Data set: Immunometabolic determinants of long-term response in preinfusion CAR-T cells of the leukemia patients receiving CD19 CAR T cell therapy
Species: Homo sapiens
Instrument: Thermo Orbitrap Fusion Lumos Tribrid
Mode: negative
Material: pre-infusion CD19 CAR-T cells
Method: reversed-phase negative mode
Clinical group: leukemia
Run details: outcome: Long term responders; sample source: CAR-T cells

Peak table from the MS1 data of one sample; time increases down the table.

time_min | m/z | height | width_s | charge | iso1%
3.54 | 664.0573 | 9.0e4 | 8 | - | -
3.54 | 665.0636 | 7.8e4 | 8 | 1 | 24
3.55 | 111.0201 | 1.1e5 | 22 | - | -
3.56 | 131.0352 | 9.6e4 | 5 | - | -
3.58 | 121.0446 | 1.3e5 | 6 | - | -
3.58 | 135.0508 | 9.5e4 | 199 | - | -
3.59 | 117.0194 | 1.1e5 | 6 | - | -
3.60 | 127.0151 | 1.3e5 | 8 | - | -
3.61 | 321.0496 | 2.0e5 | 8 | 1 | 12
3.66 | 122.0249 | 1.1e5 | 5 | - | -
3.70 | 127.0151 | 1.3e5 | 7 | - | -
3.71 | 161.0459 | 1.5e5 | 253 | - | -
3.72 | 121.0446 | 1.3e5 | 4 | - | -
3.73 | 202.0539 | 7.6e4 | 6 | - | -
3.74 | 258.9159 | 5.2e4 | 44 | - | -
3.77 | 122.0249 | 1.2e5 | 8 | - | -
3.80 | 121.0446 | 1.3e5 | 5 | - | -
3.81 | 128.0355 | 1.1e5 | 5 | - | -
3.85 | 111.0201 | 8.9e4 | 3 | - | -
3.89 | 126.9052 | 1.5e5 | 2 | - | -
3.89 | 122.0249 | 1.2e5 | 71 | - | -
3.91 | 127.0151 | 1.4e5 | 18 | - | -
3.93 | 126.9052 | 1.5e5 | 23 | - | -
3.94 | 117.0195 | 1.4e5 | 17 | - | -
3.95 | 112.9994 | 2.7e5 | 105 | - | -
3.95 | 121.0446 | 1.6e5 | 40 | 1 | 6
3.96 | 202.0899 | 2.1e5 | 12 | - | -
3.97 | 335.0615 | 3.2e5 | 3 | 1 | 13
3.97 | 411.9966 | 2.9e5 | 3 | 1 | 31
3.97 | 282.0847 | 2.4e5 | 3 | 1 | 8
3.97 | 994.3146 | 2.0e5 | 3 | 2 | 83
3.97 | 202.0962 | 2.0e5 | 4 | - | -
3.97 | 135.0314 | 1.8e5 | 3 | - | -
3.97 | 971.3116 | 1.4e5 | 3 | 2 | 77
3.97 | 364.1191 | 1.0e5 | 3 | - | -
3.97 | 751.2352 | 9.2e4 | 3 | 2 | 72
3.97 | 116.0355 | 7.5e4 | 370 | - | -
3.97 | 191.0200 | 7.1e4 | 6 | - | -
3.97 | 303.0505 | 7.0e4 | 3 | - | -
3.97 | 401.9677 | 6.6e4 | 3 | - | -
3.97 | 687.1663 | 6.3e4 | 3 | - | -
3.97 | 268.0710 | 6.3e4 | 3 | - | -
3.97 | 325.0325 | 6.0e4 | 3 | - | -
3.97 | 652.1726 | 6.0e4 | 3 | - | -
3.97 | 601.2488 | 5.7e4 | 3 | - | -
3.97 | 718.0960 | 5.6e4 | 3 | 1 | 52
3.97 | 468.5610 | 5.6e4 | 3 | - | -
3.97 | 346.0563 | 5.6e4 | 6 | - | -
3.97 | 391.9391 | 5.3e4 | 3 | - | -
3.97 | 316.5322 | 5.0e4 | 3 | - | -
3.97 | 633.0877 | 4.8e4 | 3 | - | -
3.97 | 312.0955 | 4.8e4 | 3 | - | -
3.98 | 202.0931 | 3.4e5 | 4 | - | -
3.98 | 400.0802 | 2.6e5 | 3 | 1 | 15
3.98 | 306.0770 | 2.1e5 | 4 | 1 | 8
3.98 | 165.1488 | 1.6e5 | 3 | - | -
3.98 | 202.0994 | 1.0e5 | 9 | - | -
3.98 | 201.6849 | 9.0e4 | 18 | - | -
3.98 | 202.4751 | 8.7e4 | 3 | 3 | 46
3.98 | 272.0892 | 6.1e4 | 3 | - | -
3.98 | 202.1056 | 5.5e4 | 5 | - | -
3.98 | 113.0245 | 5.2e4 | 222 | - | -
3.98 | 359.9965 | 5.1e4 | 3 | - | -
3.98 | 118.9270 | 5.0e4 | 5 | - | -
3.98 | 478.0226 | 5.0e4 | 2 | - | -
3.98 | 328.0590 | 4.8e4 | 3 | - | -
3.98 | 431.0097 | 4.5e4 | 3 | 1 | 32
3.99 | 202.0612 | 2.4e5 | 18 | - | -
3.99 | 117.9288 | 2.0e5 | 11 | - | -
3.99 | 477.0154 | 8.1e4 | 3 | - | -
3.99 | 808.3124 | 6.0e4 | 9 | - | -
4.00 | 202.0579 | 1.7e5 | 11 | - | -
4.00 | 202.1119 | 4.5e4 | 4 | - | -
4.01 | 135.9022 | 8.3e4 | 27 | - | -
4.02 | 117.0195 | 1.8e5 | 6 | 1 | 4
4.02 | 352.8541 | 1.7e5 | 13 | - | -
4.02 | 486.2211 | 1.1e5 | 3 | 1 | 27
4.02 | 484.0491 | 9.0e4 | 5 | 1 | 15
4.02 | 283.0687 | 6.8e4 | 2 | - | -
4.02 | 147.0302 | 6.3e4 | 8 | - | -
4.02 | 201.6819 | 5.8e4 | 6 | - | -
4.02 | 229.8745 | 5.6e4 | 54 | - | -
4.03 | 236.9292 | 6.7e4 | 29 | - | -
4.03 | 230.5301 | 5.7e4 | 6 | - | -
4.04 | 452.1679 | 4.7e4 | 3 | - | -
4.05 | 186.0775 | 1.6e5 | 3 | - | -
4.05 | 198.9376 | 1.3e5 | 84 | - | -
4.05 | 227.8945 | 9.9e4 | 55 | - | -
4.05 | 135.9022 | 8.5e4 | 9 | - | -
4.05 | 239.9032 | 8.4e4 | 57 | - | -
4.05 | 129.9365 | 7.1e4 | 39 | - | -
4.05 | 202.4719 | 5.8e4 | 4 | - | -
4.05 | 219.8458 | 5.6e4 | 11 | - | -
4.05 | 118.9270 | 5.5e4 | 13 | - | -
4.07 | 225.8975 | 3.1e5 | 55 | - | -
4.07 | 207.8363 | 2.8e5 | 10 | - | -
4.07 | 197.8091 | 2.5e5 | 9 | - | -
4.07 | 217.8657 | 2.2e5 | 11 | - | -
4.07 | 195.8118 | 1.9e5 | 9 | - | -
4.07 | 125.8734 | 1.5e5 | 11 | - | -
4.07 | 199.8064 | 1.2e5 | 10 | - | -
4.07 | 233.9310 | 1.1e5 | 27 | - | -
4.07 | 127.8704 | 9.9e4 | 11 | - | -
4.07 | 420.8416 | 8.5e4 | 11 | 1 | 14
4.07 | 209.8336 | 8.3e4 | 10 | - | -
4.07 | 160.8423 | 7.9e4 | 12 | - | -
4.07 | 187.1092 | 4.9e4 | 3 | - | -
4.07 | 474.1747 | 4.9e4 | 3 | - | -
4.07 | 371.9014 | 4.5e4 | 11 | - | -
4.08 | 205.8390 | 3.0e5 | 10 | - | -
4.08 | 157.8633 | 1.1e5 | 10 | - | -
4.08 | 162.8394 | 7.3e4 | 41 | - | -
4.08 | 159.8604 | 6.9e4 | 10 | - | -
4.09 | 111.0202 | 9.4e4 | 16 | - | -
4.11 | 252.9164 | 5.0e4 | 11 | - | -
4.11 | 136.0519 | 4.8e4 | 3 | - | -
4.12 | 376.1189 | 1.4e5 | 3 | - | -
4.12 | 285.9089 | 4.5e4 | 56 | - | -
4.13 | 377.0841 | 8.9e4 | 4 | - | -
4.13 | 365.1358 | 8.0e4 | 3 | - | -
4.13 | 759.0486 | 5.1e4 | 4 | 1 | 47
4.15 | 245.1146 | 6.1e4 | 3 | - | -
4.16 | 127.0151 | 1.2e5 | 18 | - | -
4.17 | 400.1163 | 4.8e4 | 3 | - | -
4.18 | 382.1010 | 7.9e4 | 3 | - | -
4.18 | 410.0504 | 6.4e4 | 5 | - | -
4.18 | 278.1150 | 5.7e4 | 3 | - | -
4.18 | 378.0984 | 5.6e4 | 3 | - | -
4.19 | 131.0352 | 2.6e5 | 24 | 1 | 7
4.19 | 499.0699 | 2.0e5 | 4 | 1 | 20
4.19 | 247.9978 | 1.7e5 | 4 | 1 | 12
4.19 | 197.0661 | 1.7e5 | 3 | - | -
4.19 | 295.0333 | 1.5e5 | 5 | 1 | 11
4.19 | 254.0079 | 1.2e5 | 3 | - | -
4.19 | 215.0755 | 1.2e5 | 3 | - | -
4.19 | 352.0092 | 1.1e5 | 4 | 1 | 21
4.19 | 384.0695 | 9.8e4 | 3 | - | -
4.19 | 141.9128 | 9.4e4 | 5 | - | -
4.19 | 715.2331 | 9.4e4 | 3 | - | -
4.19 | 251.9924 | 8.9e4 | 3 | 1 | 22
4.19 | 127.0403 | 8.8e4 | 9 | - | -
4.19 | 265.0002 | 8.8e4 | 5 | - | -
4.19 | 175.0616 | 7.9e4 | 6 | - | -
4.19 | 420.0464 | 7.8e4 | 4 | - | -
4.19 | 586.1289 | 7.6e4 | 3 | 1 | 25
4.19 | 567.2041 | 7.4e4 | 3 | - | -
4.19 | 279.0556 | 7.1e4 | 5 | - | -
4.19 | 595.1552 | 6.9e4 | 3 | - | -
4.19 | 429.0870 | 6.8e4 | 3 | - | -
4.19 | 421.0535 | 6.6e4 | 4 | - | -
4.19 | 567.0571 | 6.6e4 | 5 | 1 | 34
4.19 | 202.0441 | 6.3e4 | 20 | - | -
4.19 | 428.0797 | 6.3e4 | 4 | - | -
4.19 | 355.1160 | 6.2e4 | 3 | - | -
4.19 | 502.0056 | 6.0e4 | 5 | - | -
4.19 | 439.0907 | 6.0e4 | 3 | - | -
4.19 | 482.0463 | 5.7e4 | 4 | 1 | 24
4.19 | 808.3127 | 5.6e4 | 11 | - | -
4.19 | 255.9791 | 5.4e4 | 4 | - | -
4.19 | 447.1272 | 5.4e4 | 3 | - | -
4.19 | 147.0666 | 5.2e4 | 11 | - | -
4.19 | 353.1399 | 5.1e4 | 4 | - | -
4.19 | 613.1476 | 4.6e4 | 4 | - | -
4.20 | 123.9466 | 3.4e5 | 3 | - | -
4.20 | 266.0079 | 2.1e5 | 4 | 1 | 16
4.20 | 117.9288 | 1.8e5 | 9 | - | -
4.20 | 117.0195 | 1.4e5 | 224 | - | -
4.20 | 435.0787 | 1.3e5 | 3 | 1 | 18
4.20 | 506.1621 | 1.2e5 | 3 | 1 | 31
4.20 | 392.1141 | 1.1e5 | 3 | - | -
4.20 | 111.0202 | 1.1e5 | 6 | - | -
4.20 | 173.0458 | 9.9e4 | 6 | - | -
4.20 | 148.0488 | 9.7e4 | 4 | - | -
4.20 | 664.1452 | 9.6e4 | 4 | 1 | 32
4.20 | 618.1396 | 9.5e4 | 4 | 1 | 45
4.20 | 472.0859 | 8.7e4 | 3 | 1 | 30
4.20 | 103.9204 | 8.6e4 | 5 | - | -
4.20 | 300.9769 | 8.0e4 | 6 | - | -
4.20 | 548.1568 | 7.9e4 | 3 | - | -
4.20 | 594.1627 | 7.7e4 | 3 | - | -
4.20 | 714.2392 | 7.7e4 | 2 | - | -
4.20 | 549.1493 | 7.6e4 | 3 | - | -
4.20 | 189.9920 | 5.3e4 | 3 | - | -
4.21 | 233.0627 | 2.2e5 | 4 | 1 | 12
4.21 | 129.0195 | 1.5e5 | 40 | 1 | 7
4.21 | 498.0626 | 1.1e5 | 5 | - | -
4.21 | 319.0137 | 1.0e5 | 5 | 1 | 23
4.21 | 143.0353 | 6.4e4 | 61 | - | -
4.21 | 544.0681 | 5.9e4 | 5 | - | -
4.21 | 189.0773 | 4.8e4 | 7 | - | -
4.22 | 202.0580 | 2.1e5 | 7 | - | -
4.22 | 202.1025 | 7.3e4 | 5 | - | -
4.22 | 117.0559 | 6.8e4 | 20 | - | -
4.22 | 378.9932 | 5.0e4 | 7 | - | -
4.23 | 309.9980 | 2.4e5 | 6 | - | -
4.23 | 356.0036 | 5.7e4 | 6 | - | -
4.24 | 313.0065 | 4.9e4 | 6 | - | -
4.24 | 601.2022 | 4.9e4 | 3 | - | -
4.26 | 217.1194 | 4.7e4 | 2 | - | -
4.27 | 115.9209 | 1.3e5 | 20 | - | -
4.28 | 146.9662 | 1.2e5 | 13 | - | -
4.28 | 127.8704 | 6.1e4 | 10 | - | -
4.28 | 306.0769 | 6.1e4 | 4 | - | -
4.28 | 993.0154 | 4.7e4 | 3 | 2 | 112
4.29 | 215.8686 | 2.3e5 | 10 | - | -
4.29 | 125.8734 | 1.0e5 | 9 | - | -
4.29 | 135.9022 | 7.0e4 | 11 | - | -
4.29 | 598.6986 | 6.2e4 | 3 | 2 | 61
4.29 | 189.1488 | 5.2e4 | 3 | - | -
4.29 | 209.8335 | 5.0e4 | 4 | - | -
4.30 | 218.1035 | 3.4e5 | 3 | 1 | 10
4.30 | 146.9388 | 2.7e5 | 16 | - | -
4.30 | 239.9032 | 8.0e4 | 14 | - | -
4.31 | 472.1592 | 2.2e5 | 3 | 1 | 21
4.32 | 158.9789 | 6.0e4 | 17 | - | -
4.32 | 129.9366 | 5.9e4 | 16 | - | -
4.33 | 198.9377 | 1.1e5 | 16 | - | -
4.33 | 201.6859 | 6.7e4 | 10 | - | -
4.33 | 192.9293 | 5.0e4 | 15 | - | -
4.33 | 102.9489 | 4.9e4 | 16 | - | -
4.34 | 352.8541 | 1.1e5 | 14 | - | -
4.34 | 126.0198 | 5.1e4 | 5 | - | -
4.34 | 357.0898 | 4.7e4 | 3 | - | -
4.35 | 117.9288 | 1.5e5 | 8 | - | -
4.35 | 165.0753 | 9.9e4 | 3 | - | -
4.35 | 160.8423 | 5.8e4 | 10 | - | -
4.35 | 1387.1766 | 5.3e4 | 3 | 2 | 164
4.36 | 174.9563 | 3.1e5 | 58 | - | -
4.36 | 111.0201 | 9.7e4 | 7 | - | -
4.36 | 233.9310 | 8.5e4 | 16 | - | -
4.36 | 157.8633 | 6.4e4 | 10 | - | -
4.36 | 197.9036 | 5.3e4 | 10 | - | -
4.36 | 219.8457 | 5.2e4 | 9 | - | -
4.37 | 225.8975 | 2.3e5 | 10 | - | -
4.37 | 129.0195 | 8.1e4 | 8 | - | -
4.37 | 173.9264 | 8.1e4 | 16 | - | -
4.37 | 227.8945 | 7.6e4 | 10 | - | -
4.37 | 420.8417 | 6.6e4 | 13 | - | -
4.37 | 162.8394 | 4.7e4 | 10 | - | -
4.38 | 205.8390 | 1.6e5 | 6 | - | -
4.38 | 217.8657 | 1.5e5 | 9 | - | -
4.38 | 207.8364 | 1.3e5 | 6 | - | -
4.38 | 307.8564 | 9.5e4 | 14 | - | -
4.38 | 180.9737 | 5.2e4 | 17 | - | -
4.39 | 197.8090 | 8.4e4 | 5 | - | -
4.39 | 195.8118 | 5.8e4 | 5 | - | -
4.40 | 719.7625 | 1.8e5 | 3 | 2 | 71
4.42 | 199.0083 | 1.5e5 | 5 | 1 | 8
4.44 | 124.1220 | 7.8e4 | 3 | - | -
4.45 | 117.9287 | 1.3e5 | 4 | - | -
4.46 | 215.8687 | 8.1e4 | 2 | - | -
4.46 | 746.2867 | 6.1e4 | 3 | - | -
4.46 | 237.0965 | 4.6e4 | 3 | - | -
4.49 | 201.6861 | 7.2e4 | 2 | - | -
4.50 | 105.0742 | 1.8e5 | 2 | - | -
4.50 | 126.9051 | 1.4e5 | 4 | - | -
4.50 | 151.3277 | 9.8e4 | 3 | - | -
4.50 | 207.0053 | 9.4e4 | 6 | - | -
4.50 | 472.9879 | 6.4e4 | 5 | - | -
4.50 | 758.1007 | 5.4e4 | 4 | 1 | 30
4.50 | 175.0572 | 5.4e4 | 4 | - | -
4.50 | 202.0932 | 3.3e5 | 5 | - | -
4.50 | 269.9700 | 2.9e5 | 4 | 1 | 10
4.50 | 354.0653 | 2.4e5 | 4 | 1 | 21
4.50 | 133.0603 | 2.3e5 | 3 | - | -
4.50 | 150.8150 | 2.3e5 | 3 | - | -
4.50 | 172.0496 | 2.0e5 | 4 | - | -
4.50 | 202.0569 | 1.7e5 | 5 | - | -
4.50 | 117.9287 | 1.5e5 | 3 | - | -
4.50 | 529.1171 | 1.4e5 | 3 | - | -
4.50 | 151.3245 | 1.4e5 | 3 | - | -
4.50 | 201.9987 | 1.2e5 | 4 | - | -
4.50 | 562.0579 | 1.1e5 | 4 | 1 | 21
4.50 | 365.0761 | 1.1e5 | 4 | - | -
4.50 | 149.0648 | 1.1e5 | 4 | - | -
4.50 | 202.1027 | 1.1e5 | 3 | - | -
4.50 | 202.4718 | 1.0e5 | 5 | 3 | 55
4.50 | 178.2916 | 1.0e5 | 3 | - | -
4.50 | 327.1070 | 1.0e5 | 3 | - | -
4.50 | 358.0653 | 9.8e4 | 4 | - | -
4.50 | 601.0430 | 9.3e4 | 4 | - | -
4.50 | 808.2864 | 8.5e4 | 6 | - | -
4.50 | 546.0874 | 7.7e4 | 4 | 1 | 31
4.50 | 143.0716 | 7.4e4 | 20 | - | -
4.50 | 187.0614 | 7.1e4 | 13 | - | -
4.50 | 551.0987 | 7.0e4 | 4 | - | -
4.50 | 394.0341 | 6.9e4 | 4 | - | -
4.50 | 352.0659 | 6.7e4 | 3 | - | -
4.50 | 537.1381 | 6.5e4 | 4 | - | -
4.50 | 271.0297 | 6.4e4 | 6 | - | -
4.50 | 579.0607 | 6.4e4 | 3 | - | -
4.50 | 291.9990 | 6.3e4 | 4 | - | -
4.50 | 151.5424 | 6.2e4 | 4 | - | -
4.50 | 150.6008 | 6.1e4 | 3 | - | -
4.50 | 582.1324 | 6.0e4 | 2 | - | -
4.50 | 201.3523 | 6.0e4 | 6 | - | -
4.50 | 259.0034 | 5.8e4 | 7 | - | -
4.50 | 748.1447 | 5.7e4 | 5 | 1 | 50
4.50 | 456.9936 | 5.7e4 | 4 | - | -
4.50 | 340.0927 | 5.4e4 | 3 | - | -
4.50 | 234.9933 | 5.2e4 | 4 | - | -
4.50 | 383.0465 | 5.1e4 | 4 | - | -
4.50 | 385.0686 | 5.0e4 | 5 | - | -
4.50 | 235.0035 | 5.0e4 | 6 | - | -
4.51 | 277.9327 | 2.8e5 | 6 | - | -
4.51 | 784.1504 | 2.7e5 | 6 | 1 | 38
4.51 | 392.0374 | 1.9e5 | 4 | - | -
4.51 | 363.0780 | 1.9e5 | 4 | - | -
4.51 | 201.6836 | 1.7e5 | 5 | - | -
4.51 | 285.9646 | 1.3e5 | 7 | - | -
4.51 | 189.0268 | 1.2e5 | 4 | - | -
4.51 | 361.0642 | 1.2e5 | 4 | - | -
4.51 | 209.0291 | 1.1e5 | 5 | - | -
4.51 | 240.9668 | 9.3e4 | 6 | - | -
4.51 | 414.0191 | 9.3e4 | 5 | - | -
4.51 | 346.1097 | 8.7e4 | 4 | - | -
4.51 | 630.0457 | 8.2e4 | 4 | - | -
4.51 | 775.1022 | 6.7e4 | 4 | - | -
4.51 | 620.0905 | 6.6e4 | 5 | - | -
4.51 | 726.1623 | 6.5e4 | 4 | - | -
4.51 | 324.1277 | 6.5e4 | 3 | - | -
4.51 | 120.0569 | 5.8e4 | 3 | - | -
4.51 | 279.9299 | 5.1e4 | 5 | - | -
4.51 | 249.0005 | 4.6e4 | 5 | - | -
4.51 | 254.9912 | 4.6e4 | 6 | - | -
4.51 | 797.0844 | 4.5e4 | 4 | - | -
4.52 | 369.0948 | 3.4e5 | 5 | - | -
4.52 | 313.9096 | 3.0e5 | 5 | - | -
4.52 | 202.0963 | 2.4e5 | 4 | - | -
4.52 | 315.9066 | 9.7e4 | 5 | - | -
4.52 | 236.0484 | 9.1e4 | 5 | - | -
4.52 | 202.1056 | 8.8e4 | 5 | - | -
4.52 | 202.0478 | 8.7e4 | 6 | - | -
4.52 | 201.0713 | 6.8e4 | 5 | - | -
4.52 | 543.1549 | 6.2e4 | 5 | - | -
4.52 | 575.0922 | 5.9e4 | 5 | - | -
4.52 | 387.0581 | 5.4e4 | 4 | - | -
4.52 | 259.1298 | 4.8e4 | 2 | - | -
4.52 | 258.0304 | 4.7e4 | 6 | - | -
4.52 | 231.0878 | 4.7e4 | 22 | - | -
4.53 | 129.0195 | 8.2e4 | 30 | - | -
4.54 | 311.9125 | 2.9e5 | 5 | - | -
4.54 | 1060.9272 | 2.5e5 | 3 | 2 | 95
4.54 | 424.0481 | 1.2e5 | 6 | - | -
4.54 | 235.0232 | 1.1e5 | 7 | - | -
4.54 | 267.9984 | 8.3e4 | 7 | - | -
4.54 | 345.9758 | 5.8e4 | 6 | - | -
4.54 | 293.9981 | 5.3e4 | 7 | - | -
4.54 | 447.0377 | 4.7e4 | 6 | - | -
4.55 | 241.0402 | 1.7e5 | 5 | - | -
4.55 | 202.0991 | 1.3e5 | 7 | - | -
4.55 | 219.0455 | 4.6e4 | 6 | - | -
4.56 | 111.0201 | 9.8e4 | 8 | - | -
4.56 | 318.9834 | 4.9e4 | 4 | - | -
4.57 | 121.0445 | 1.1e5 | 7 | - | -
4.57 | 229.1557 | 5.8e4 | 2 | - | -
4.57 | 202.0519 | 5.5e4 | 4 | - | -
4.58 | 188.0914 | 8.1e4 | 3 | - | -
4.59 | 274.0892 | 1.3e5 | 4 | 1 | 14
4.59 | 351.0243 | 4.8e4 | 4 | 1 | 37
4.61 | 202.4725 | 6.4e4 | 4 | - | -
4.62 | 259.1300 | 7.2e4 | 3 | - | -
4.62 | 708.8336 | 5.7e4 | 3 | 2 | 73
4.62 | 126.9052 | 1.8e5 | 7 | - | -
4.63 | 112.9994 | 2.2e5 | 71 | - | -
4.63 | 198.9377 | 9.4e4 | 47 | - | -
4.63 | 233.9311 | 7.9e4 | 89 | - | -
4.63 | 420.8416 | 6.1e4 | 44 | 1 | 12
4.63 | 227.8945 | 5.8e4 | 49 | - | -
4.63 | 102.9489 | 4.7e4 | 105 | - | -
4.64 | 145.9311 | 3.0e5 | 70 | - | -
4.64 | 215.8686 | 2.3e5 | 64 | - | -
4.64 | 225.8975 | 1.8e5 | 54 | - | -
4.64 | 202.0579 | 1.3e5 | 6 | - | -
4.64 | 111.0202 | 9.9e4 | 4 | - | -
4.64 | 307.8563 | 7.0e4 | 53 | - | -
4.64 | 197.9036 | 4.8e4 | 39 | - | -
4.65 | 125.8734 | 1.0e5 | 60 | - | -
4.65 | 115.9209 | 1.0e5 | 7 | - | -
4.65 | 123.9466 | 6.9e4 | 66 | - | -
4.65 | 135.9022 | 5.7e4 | 45 | - | -
4.65 | 134.8948 | 4.8e4 | 83 | - | -
4.65 | 159.8604 | 4.6e4 | 55 | - | -
4.66 | 352.8541 | 7.8e4 | 41 | - | -
4.67 | 239.9032 | 7.2e4 | 55 | - | -
4.69 | 202.4750 | 7.7e4 | 28 | - | -
4.70 | 217.8657 | 1.5e5 | 64 | - | -
4.70 | 129.9366 | 5.0e4 | 90 | - | -
4.71 | 124.1221 | 1.3e5 | 3 | - | -
4.71 | 234.1201 | 5.7e4 | 3 | - | -
4.72 | 117.9288 | 1.3e5 | 13 | - | -
4.72 | 206.9720 | 4.6e4 | 60 | - | -
4.73 | 126.9052 | 1.5e5 | 6 | - | -
4.74 | 129.0559 | 9.0e4 | 38 | - | -
4.74 | 201.6862 | 5.9e4 | 13 | - | -
4.75 | 146.9389 | 2.3e5 | 113 | - | -
4.75 | 195.8118 | 1.3e5 | 38 | - | -
4.75 | 115.9209 | 1.0e5 | 27 | - | -
4.76 | 205.8390 | 2.0e5 | 61 | - | -
4.76 | 197.8091 | 1.8e5 | 36 | - | -
